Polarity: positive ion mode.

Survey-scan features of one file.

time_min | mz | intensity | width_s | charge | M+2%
8.54 | 358.144 | 2.2e3 | 6 | - | -
8.54 | 284.292 | 2.7e3 | 6 | - | -
8.54 | 151.089 | 2.7e3 | 6 | - | -
8.55 | 203.126 | 2.1e3 | 3 | - | -
8.55 | 177.113 | 4.5e3 | 39 | - | -
8.55 | 228.267 | 2.1e3 | 1 | - | -
8.56 | 230.141 | 4.8e3 | 10 | - | -
8.56 | 312.152 | 2.4e3 | 7 | - | -
8.56 | 171.152 | 2.7e3 | 3 | - | -
8.58 | 155.156 | 2.2e3 | 5 | - | -
8.58 | 228.270 | 2.1e3 | 2 | - | -
8.59 | 167.033 | 5.3e3 | 3 | - | -
8.59 | 413.633 | 7.7e3 | 2 | - | -
8.59 | 220.026 | 7.1e3 | 4 | - | -
8.59 | 121.027 | 5.1e3 | 3 | - | -
8.59 | 248.059 | 4.7e3 | 3 | - | -
8.59 | 349.183 | 4.5e3 | 46 | - | -
8.59 | 808.583 | 3.6e3 | 6 | - | -
8.59 | 113.131 | 2.7e3 | 3 | - | -
8.60 | 158.964 | 5.2e3 | 45 | - | -
8.60 | 349.180 | 4.7e3 | 4 | - | -
8.60 | 436.341 | 2.9e3 | 4 | - | -
8.60 | 228.267 | 2.0e3 | 2 | - | -
8.60 | 788.623 | 3.1e3 | 6 | - | -
8.61 | 190.109 | 3.9e3 | 3 | - | -
8.61 | 243.941 | 3.4e3 | 4 | - | -
8.61 | 560.415 | 2.8e3 | 3 | - | -
8.61 | 289.125 | 2.1e3 | 4 | - | -
8.62 | 333.151 | 2.2e3 | 42 | - | -
8.62 | 230.141 | 4.5e3 | 7 | - | -
8.63 | 556.461 | 2.8e3 | 2 | - | -
8.63 | 153.108 | 2.1e3 | 4 | - | -
8.63 | 550.626 | 8.5e3 | 5 | 1 | -
8.63 | 134.070 | 2.5e3 | 37 | - | -
8.63 | 216.122 | 2.1e3 | 7 | - | -
8.64 | 320.148 | 2.2e3 | 30 | - | -
8.64 | 158.151 | 2.7e3 | 3 | - | -
8.64 | 178.133 | 2.3e3 | 26 | - | -
8.64 | 344.236 | 2.0e3 | 3 | - | -
8.65 | 133.075 | 3.0e3 | 12 | - | -
8.65 | 228.270 | 2.1e3 | 3 | - | -
8.65 | 204.123 | 3.0e3 | 7 | - | -
8.65 | 306.128 | 2.9e3 | 25 | - | -
8.65 | 272.149 | 2.3e3 | 6 | - | -
8.66 | 481.285 | 4.9e3 | 2 | - | -
8.66 | 403.238 | 4.3e3 | 3 | 1 | -
8.66 | 231.132 | 2.7e3 | 4 | - | -
8.66 | 226.948 | 2.6e3 | 4 | - | -
8.66 | 283.175 | 2.3e3 | 3 | - | -
8.66 | 504.361 | 1.0e4 | 3 | - | -
8.66 | 459.299 | 9.8e3 | 3 | 1 | -
8.66 | 481.279 | 5.1e3 | 2 | 1 | -
8.66 | 403.232 | 4.3e3 | 4 | 1 | -
8.66 | 300.095 | 2.8e3 | 15 | - | -
8.66 | 347.177 | 2.3e3 | 5 | - | -
8.67 | 505.357 | 3.3e3 | 3 | 1 | -
8.67 | 239.149 | 2.9e3 | 7 | - | -
8.67 | 437.193 | 2.8e3 | 14 | - | -
8.67 | 248.059 | 4.6e3 | 4 | - | -
8.67 | 218.148 | 3.5e3 | 4 | - | -
8.68 | 133.076 | 3.1e3 | 3 | - | -
8.68 | 167.092 | 2.0e3 | 1 | - | -
8.69 | 229.139 | 1.1e4 | 5 | - | -
8.69 | 199.187 | 7.3e3 | 75 | - | -
8.69 | 784.579 | 2.3e3 | 8 | - | -
8.69 | 178.131 | 2.2e3 | 18 | - | -
8.69 | 283.172 | 2.2e3 | 2 | - | -
8.69 | 227.127 | 2.0e3 | 4 | - | -
8.69 | 247.167 | 6.6e3 | 11 | - | -
8.69 | 177.111 | 4.2e3 | 30 | - | -
8.69 | 191.131 | 2.7e3 | 3 | - | -
8.69 | 226.952 | 2.5e3 | 3 | - | -
8.70 | 327.196 | 2.5e3 | 6 | - | -
8.70 | 788.620 | 2.4e3 | 2 | - | -
8.70 | 190.107 | 4.2e3 | 5 | - | -
8.70 | 177.115 | 3.8e3 | 4 | - | -
8.70 | 176.116 | 3.5e3 | 27 | - | -
8.71 | 243.938 | 3.2e3 | 5 | - | -
8.71 | 272.152 | 2.2e3 | 2 | - | -
8.71 | 139.096 | 3.5e3 | 15 | - | -
8.71 | 243.941 | 3.0e3 | 3 | - | -
8.71 | 780.553 | 2.8e3 | 5 | - | -
8.71 | 384.306 | 2.5e3 | 11 | - | -
8.71 | 327.201 | 2.1e3 | 2 | - | -
8.71 | 460.270 | 2.1e3 | 7 | - | -
8.71 | 153.110 | 2.1e3 | 8 | - | -
8.72 | 230.138 | 4.1e3 | 8 | - | -
8.72 | 100.075 | 3.0e3 | 97 | - | -
8.72 | 151.094 | 2.7e3 | 8 | - | -
8.72 | 155.151 | 2.2e3 | 2 | - | -
8.73 | 203.128 | 2.0e3 | 8 | - | -
8.74 | 310.313 | 2.6e3 | 5 | - | -
8.74 | 327.195 | 2.1e3 | 4 | - | -
8.75 | 321.313 | 5.5e3 | 3 | 1 | -
8.75 | 427.303 | 3.6e3 | 13 | - | -
8.75 | 191.127 | 3.0e3 | 49 | - | -
8.75 | 171.148 | 2.6e3 | 45 | - | -
8.76 | 133.073 | 3.0e3 | 8 | - | -
8.76 | 426.220 | 2.4e3 | 5 | - | -
8.76 | 220.023 | 7.3e3 | 29 | - | -
8.76 | 533.388 | 3.8e3 | 27 | - | -
8.76 | 306.133 | 2.5e3 | 4 | - | -
8.76 | 308.153 | 2.1e3 | 4 | - | -
8.77 | 167.094 | 2.6e3 | 10 | - | -
8.77 | 306.127 | 2.5e3 | 7 | - | -
8.77 | 165.112 | 6.1e3 | 92 | - | -
8.77 | 270.275 | 2.4e3 | 6 | - | -
8.78 | 229.139 | 1.0e4 | 11 | - | -
8.78 | 245.099 | 4.0e3 | 4 | - | -
8.80 | 239.145 | 2.5e3 | 6 | - | -
8.80 | 155.152 | 2.1e3 | 3 | - | -
8.81 | 190.106 | 4.1e3 | 16 | - | -
8.81 | 472.366 | 3.0e3 | 3 | - | -
8.81 | 218.148 | 2.7e3 | 3 | - | -
8.81 | 173.077 | 2.0e3 | 12 | - | -
8.82 | 707.166 | 6.6e3 | 3 | 1 | 44
8.82 | 362.902 | 2.6e3 | 16 | - | -
8.82 | 355.068 | 2.2e3 | 3 | - | -
8.82 | 166.105 | 1.1e4 | 130 | - | -
8.82 | 537.342 | 7.5e3 | 4 | - | -
8.82 | 313.331 | 3.5e3 | 3 | - | -
8.82 | 239.149 | 2.5e3 | 15 | - | -
8.84 | 426.213 | 2.5e3 | 12 | - | -
8.84 | 139.096 | 3.6e3 | 16 | - | -
8.84 | 230.141 | 3.3e3 | 4 | - | -
8.86 | 248.055 | 4.1e3 | 9 | - | -
8.86 | 560.498 | 3.2e3 | 9 | - | -
8.86 | 133.076 | 3.0e3 | 4 | - | -
8.87 | 419.313 | 5.4e3 | 8 | 1 | -
8.87 | 173.081 | 2.1e3 | 6 | - | -
8.87 | 520.508 | 4.0e3 | 5 | - | -
8.87 | 167.099 | 2.4e3 | 4 | - | -
8.88 | 153.109 | 2.2e3 | 4 | - | -
8.89 | 429.369 | 3.7e3 | 4 | 1 | -
8.91 | 239.145 | 2.1e3 | 4 | - | -
8.93 | 383.201 | 5.3e3 | 8 | - | -
8.93 | 236.070 | 4.0e3 | 8 | 1 | -
8.93 | 151.088 | 2.5e3 | 3 | - | -
8.94 | 247.163 | 3.4e3 | 6 | - | -
8.94 | 229.142 | 8.4e3 | 3 | - | -
8.94 | 230.138 | 3.1e3 | 6 | - | -
8.94 | 102.090 | 2.0e3 | 13 | - | -
8.95 | 218.148 | 2.6e3 | 6 | - | -
8.95 | 215.093 | 2.6e3 | 4 | - | -
8.96 | 314.111 | 2.3e3 | 11 | - | -
8.97 | 204.120 | 2.6e3 | 3 | - | -
8.98 | 270.279 | 2.2e3 | 4 | - | -
8.98 | 126.066 | 2.3e3 | 29 | - | -
9.00 | 167.092 | 2.2e3 | 4 | - | -
9.00 | 393.212 | 1.0e4 | 2 | - | -
9.00 | 140.999 | 7.6e3 | 2 | - | -
9.00 | 280.095 | 7.3e3 | 2 | - | -
9.00 | 310.310 | 7.2e3 | 2 | - | -
9.00 | 316.928 | 6.9e3 | 2 | - | -
9.00 | 167.991 | 6.5e3 | 2 | - | -
9.00 | 318.928 | 5.2e3 | 1 | - | -
9.00 | 262.129 | 3.7e3 | 4 | - | -
9.00 | 225.196 | 3.0e3 | 1 | - | -
9.01 | 199.966 | 2.5e3 | 9 | - | -
9.01 | 427.308 | 2.0e3 | 6 | - | -
9.02 | 362.904 | 3.0e3 | 12 | - | -
9.02 | 414.267 | 2.9e3 | 14 | - | -
9.02 | 133.074 | 2.8e3 | 16 | - | -
9.03 | 245.099 | 3.8e3 | 8 | - | -
9.03 | 426.220 | 2.6e3 | 15 | - | -
9.03 | 155.154 | 2.4e3 | 67 | - | -
9.03 | 215.089 | 2.1e3 | 2 | - | -
9.03 | 153.111 | 2.0e3 | 3 | - | -
9.04 | 248.052 | 3.3e3 | 2 | - | -
9.05 | 433.330 | 2.2e3 | 6 | - | -
9.05 | 455.313 | 5.1e3 | 7 | - | -
9.06 | 429.371 | 3.3e3 | 3 | 1 | -
9.06 | 337.103 | 2.0e3 | 44 | - | -
9.06 | 220.026 | 5.9e3 | 4 | - | -
9.06 | 247.167 | 3.2e3 | 3 | - | -
9.06 | 280.095 | 3.1e3 | 14 | - | -
9.06 | 135.090 | 2.4e3 | 118 | - | -
9.08 | 153.113 | 2.1e3 | 2 | - | -
9.09 | 247.163 | 2.7e3 | 2 | - | -
9.09 | 215.093 | 2.4e3 | 13 | - | -
9.09 | 314.107 | 2.3e3 | 7 | - | -
9.09 | 154.158 | 2.1e3 | 92 | - | -
9.10 | 314.114 | 2.5e3 | 6 | - | -
9.10 | 270.275 | 3.1e3 | 2 | - | -
9.11 | 360.904 | 2.4e3 | 45 | - | -
9.11 | 218.151 | 2.1e3 | 3 | - | -
9.11 | 230.138 | 3.3e3 | 6 | - | -
9.11 | 362.906 | 2.9e3 | 5 | - | -
9.12 | 177.115 | 3.5e3 | 3 | - | -
9.13 | 151.094 | 2.6e3 | 4 | - | -
9.13 | 230.141 | 3.5e3 | 3 | - | -
9.13 | 362.902 | 3.0e3 | 17 | - | -
9.14 | 248.052 | 3.5e3 | 3 | - | -
9.14 | 167.091 | 2.4e3 | 5 | - | -
9.15 | 218.148 | 2.5e3 | 7 | - | -
9.16 | 190.956 | 4.6e3 | 63 | 1 | -
9.16 | 176.116 | 2.8e3 | 7 | - | -
9.16 | 153.110 | 2.4e3 | 15 | - | -
9.17 | 270.279 | 3.6e3 | 13 | - | -
9.17 | 349.182 | 3.3e3 | 18 | - | -
9.18 | 247.163 | 2.7e3 | 12 | - | -
9.18 | 444.328 | 3.4e3 | 3 | - | -
9.19 | 188.957 | 4.7e3 | 60 | - | -
9.21 | 245.096 | 3.5e3 | 6 | - | -
9.21 | 177.111 | 3.3e3 | 6 | - | -
9.22 | 167.097 | 2.2e3 | 4 | - | -
9.22 | 220.026 | 5.6e3 | 8 | - | -
9.23 | 177.114 | 3.2e3 | 1 | - | -
9.23 | 472.363 | 2.1e3 | 8 | - | -
9.23 | 538.340 | 2.1e3 | 14 | - | -
9.24 | 467.099 | 3.0e3 | 3 | 1 | 37
9.24 | 781.184 | 2.8e3 | 3 | 1 | 63
9.24 | 494.322 | 2.6e3 | 3 | - | -
9.28 | 236.070 | 3.7e3 | 3 | 1 | -
9.28 | 383.207 | 2.3e3 | 4 | - | -
9.29 | 245.096 | 3.1e3 | 2 | - | -
9.29 | 204.122 | 2.4e3 | 26 | - | -
9.29 | 235.043 | 2.4e3 | 9 | - | -
9.30 | 100.111 | 2.4e3 | 2 | - | -
9.30 | 664.464 | 2.1e3 | 3 | - | -
9.30 | 472.357 | 2.0e3 | 3 | 1 | -
9.31 | 230.138 | 3.1e3 | 6 | - | -
9.33 | 176.121 | 2.6e3 | 3 | - | -
9.33 | 151.093 | 2.1e3 | 4 | - | -
9.33 | 248.052 | 3.3e3 | 5 | - | -
9.34 | 533.391 | 2.1e3 | 4 | - | -
9.35 | 247.163 | 2.7e3 | 3 | - | -
9.37 | 429.371 | 7.5e3 | 7 | 1 | 9
9.37 | 248.055 | 3.4e3 | 7 | - | -
9.39 | 177.112 | 3.5e3 | 10 | - | -
9.40 | 576.404 | 4.8e3 | 3 | - | -
9.40 | 153.109 | 2.1e3 | 12 | - | -
9.40 | 428.339 | 2.7e3 | 4 | - | -
9.41 | 165.112 | 4.5e3 | 14 | - | -
9.43 | 247.163 | 2.4e3 | 2 | - | -
9.44 | 245.096 | 3.5e3 | 3 | - | -
9.44 | 176.120 | 2.7e3 | 4 | - | -
9.44 | 235.043 | 2.5e3 | 2 | - | -
9.47 | 245.099 | 3.8e3 | 2 | - | -
9.47 | 247.167 | 2.6e3 | 3 | - | -
9.48 | 139.096 | 3.3e3 | 23 | - | -
9.48 | 230.138 | 3.0e3 | 7 | - | -
9.50 | 280.098 | 9.0e3 | 2 | - | -
9.50 | 140.999 | 8.6e3 | 1 | - | -
9.50 | 316.929 | 7.3e3 | 3 | - | -
9.50 | 167.992 | 5.8e3 | 2 | - | -
9.50 | 318.923 | 2.7e3 | 1 | - | -
9.50 | 404.247 | 2.1e3 | 3 | - | -
9.51 | 176.117 | 3.6e3 | 31 | - | -
9.51 | 360.903 | 2.7e3 | 29 | - | -
9.51 | 215.089 | 2.3e3 | 4 | - | -
9.51 | 664.467 | 2.1e3 | 9 | - | -
9.51 | 134.070 | 2.0e3 | 42 | - | -
9.52 | 229.139 | 1.0e4 | 52 | - | -
9.52 | 359.240 | 6.3e3 | 37 | - | -
9.52 | 220.023 | 5.8e3 | 14 | - | -
9.52 | 133.073 | 2.8e3 | 27 | - | -
9.52 | 538.345 | 2.5e3 | 7 | - | -
9.52 | 167.093 | 2.4e3 | 17 | - | -
9.52 | 362.901 | 3.5e3 | 24 | - | -
9.53 | 349.183 | 4.1e3 | 17 | - | -
9.53 | 620.435 | 4.1e3 | 32 | - | -
9.53 | 289.125 | 2.0e3 | 10 | - | -
9.53 | 220.026 | 6.0e3 | 3 | - | -
9.53 | 428.332 | 2.5e3 | 16 | - | -
9.53 | 216.122 | 2.0e3 | 3 | - | -
9.53 | 231.135 | 2.0e3 | 5 | - | -
9.54 | 235.040 | 2.5e3 | 3 | - | -
9.54 | 284.910 | 2.2e3 | 11 | - | -
9.55 | 576.410 | 5.9e3 | 32 | - | -
9.55 | 248.055 | 3.5e3 | 4 | - | -
9.55 | 139.094 | 3.0e3 | 2 | - | -
9.55 | 218.148 | 2.8e3 | 21 | - | -
9.55 | 191.125 | 2.2e3 | 6 | - | -
9.56 | 427.351 | 2.7e3 | 3 | - | -
9.56 | 231.132 | 2.5e3 | 3 | - | -
9.56 | 664.459 | 2.4e3 | 20 | - | -
9.56 | 472.359 | 2.3e3 | 32 | - | -
9.56 | 215.089 | 2.0e3 | 3 | - | -
9.57 | 173.077 | 2.2e3 | 13 | - | -
9.57 | 247.163 | 3.2e3 | 7 | - | -
9.57 | 301.073 | 2.8e3 | 24 | - | -
9.58 | 229.142 | 9.4e3 | 3 | - | -
9.59 | 203.064 | 2.0e3 | 14 | - | -
9.59 | 139.097 | 3.4e3 | 10 | - | -
9.60 | 230.138 | 3.4e3 | 6 | - | -
9.60 | 243.944 | 2.1e3 | 3 | - | -
9.61 | 167.094 | 2.1e3 | 9 | - | -
9.62 | 406.258 | 3.3e3 | 2 | - | -
9.62 | 153.110 | 2.4e3 | 5 | - | -
9.63 | 235.043 | 2.5e3 | 9 | - | -
9.63 | 533.385 | 2.1e3 | 11 | - | -
9.64 | 245.099 | 3.9e3 | 8 | - | -
9.64 | 425.216 | 2.6e3 | 8 | - | -
9.65 | 289.122 | 2.0e3 | 3 | - | -
9.65 | 428.333 | 2.7e3 | 9 | - | -
9.65 | 141.138 | 2.0e3 | 72 | 1 | -
9.66 | 349.179 | 3.7e3 | 7 | - | -
9.66 | 354.282 | 2.8e3 | 32 | - | -
9.68 | 151.095 | 2.3e3 | 6 | - | -
9.69 | 684.200 | 3.6e3 | 9 | - | -
9.69 | 243.941 | 2.7e3 | 6 | - | -
9.69 | 425.210 | 2.3e3 | 4 | - | -
9.69 | 215.092 | 2.2e3 | 7 | - | -
9.70 | 133.074 | 2.7e3 | 8 | - | -
9.70 | 685.200 | 2.6e3 | 9 | - | -
9.70 | 220.023 | 5.8e3 | 9 | - | -
9.71 | 218.151 | 3.0e3 | 6 | - | -
9.73 | 429.370 | 6.1e3 | 5 | 1 | -
9.73 | 245.096 | 3.9e3 | 3 | - | -
9.74 | 218.148 | 2.9e3 | 3 | - | -
9.74 | 220.023 | 5.9e3 | 3 | - | -
9.75 | 236.070 | 5.3e3 | 36 | - | -
9.75 | 625.396 | 2.7e3 | 3 | - | -
9.75 | 472.366 | 2.3e3 | 4 | - | -
9.75 | 855.201 | 2.3e3 | 4 | 1 | 80
9.76 | 245.099 | 4.1e3 | 11 | - | -
9.78 | 218.151 | 3.0e3 | 2 | - | -
9.78 | 243.941 | 3.7e3 | 3 | - | -
9.78 | 280.095 | 2.3e3 | 3 | - | -
9.79 | 541.121 | 6.6e3 | 3 | 1 | 39
9.79 | 503.103 | 2.9e3 | 6 | - | -
9.79 | 428.341 | 2.2e3 | 4 | - | -
9.80 | 248.055 | 3.5e3 | 9 | 1 | -
9.80 | 215.093 | 2.1e3 | 4 | - | -
9.81 | 248.052 | 3.4e3 | 3 | - | -
9.81 | 226.952 | 3.0e3 | 9 | - | -
9.83 | 472.367 | 2.1e3 | 4 | - | -
9.83 | 542.116 | 2.0e3 | 2 | - | -
9.85 | 235.043 | 2.5e3 | 7 | - | -
9.86 | 243.941 | 3.4e3 | 3 | - | -
9.86 | 151.091 | 2.9e3 | 3 | - | -
9.86 | 133.076 | 2.5e3 | 3 | - | -
9.87 | 177.111 | 3.7e3 | 32 | - | -
9.87 | 428.336 | 2.5e3 | 4 | - | -
9.88 | 406.263 | 3.6e3 | 22 | - | -
9.88 | 230.141 | 3.2e3 | 3 | - | -
9.89 | 243.938 | 3.4e3 | 4 | - | -
9.90 | 178.131 | 2.0e3 | 18 | - | -
9.91 | 98.071 | 2.3e3 | 139 | - | -
9.91 | 195.156 | 2.0e3 | 37 | - | -
9.92 | 135.092 | 2.0e3 | 5 | - | -
9.92 | 349.182 | 3.9e3 | 6 | - | -
9.95 | 235.040 | 2.2e3 | 3 | - | -
9.95 | 229.139 | 9.5e3 | 6 | - | -
9.95 | 220.023 | 5.7e3 | 16 | - | -
9.95 | 248.055 | 3.5e3 | 8 | - | -
9.96 | 245.099 | 4.0e3 | 3 | - | -
9.96 | 247.163 | 3.6e3 | 6 | - | -
9.96 | 218.151 | 3.2e3 | 9 | - | -
9.97 | 139.986 | 2.2e3 | 3 | - | -
9.97 | 155.156 | 2.4e3 | 4 | - | -
9.97 | 126.066 | 2.3e3 | 50 | - | -
9.98 | 226.952 | 6.0e3 | 4 | - | -
10.00 | 338.342 | 1.1e4 | 1 | - | -
10.00 | 140.998 | 8.6e3 | 1 | - | -
10.00 | 393.209 | 8.4e3 | 3 | - | -
10.00 | 310.310 | 7.8e3 | 2 | - | -
10.00 | 167.993 | 7.4e3 | 1 | - | -
10.00 | 316.930 | 7.0e3 | 1 | - | -
10.00 | 280.094 | 6.5e3 | 3 | - | -
10.00 | 382.315 | 3.7e3 | 2 | - | -
10.00 | 292.987 | 2.8e3 | 3 | - | -
10.00 | 302.079 | 2.1e3 | 2 | - | -
10.00 | 368.245 | 2.0e3 | 2 | - | -
10.01 | 425.214 | 2.2e3 | 19 | - | -
10.01 | 359.238 | 6.8e3 | 21 | - | -
10.01 | 230.138 | 3.2e3 | 5 | - | -
10.02 | 538.340 | 3.0e3 | 31 | - | -
10.02 | 155.153 | 2.3e3 | 20 | - | -
10.02 | 173.079 | 2.2e3 | 47 | - | -
10.02 | 437.194 | 2.1e3 | 6 | - | -
10.02 | 289.125 | 2.0e3 | 10 | - | -
10.02 | 333.151 | 2.0e3 | 29 | - | -
10.03 | 326.874 | 2.1e3 | 16 | - | -
10.03 | 231.132 | 2.0e3 | 10 | - | -
10.04 | 190.107 | 4.1e3 | 65 | - | -
10.04 | 472.363 | 2.4e3 | 5 | - | -
10.04 | 664.462 | 2.3e3 | 21 | - | -
10.04 | 354.282 | 2.1e3 | 9 | - | -
10.05 | 625.391 | 4.1e3 | 37 | - | -
10.05 | 280.098 | 2.5e3 | 3 | - | -
10.05 | 135.090 | 2.1e3 | 39 | - | -
10.05 | 444.328 | 2.9e3 | 2 | - | -
10.07 | 248.052 | 3.6e3 | 3 | - | -
10.07 | 218.148 | 3.1e3 | 4 | - | -
10.08 | 248.055 | 3.6e3 | 8 | - | -
10.08 | 126.066 | 2.0e3 | 4 | - | -
10.08 | 245.099 | 4.1e3 | 3 | - | -
10.08 | 533.390 | 2.2e3 | 3 | - | -
10.08 | 472.356 | 2.1e3 | 2 | - | -
10.09 | 229.142 | 9.9e3 | 3 | - | -
10.09 | 247.163 | 4.4e3 | 4 | - | -
10.10 | 406.262 | 4.1e3 | 27 | - | -
10.10 | 538.346 | 3.2e3 | 2 | - | -
10.10 | 428.335 | 2.8e3 | 25 | - | -
10.10 | 215.093 | 2.4e3 | 23 | - | -
10.10 | 271.188 | 2.1e3 | 11 | - | -
10.10 | 425.212 | 2.1e3 | 3 | - | -
10.10 | 230.141 | 3.6e3 | 8 | - | -
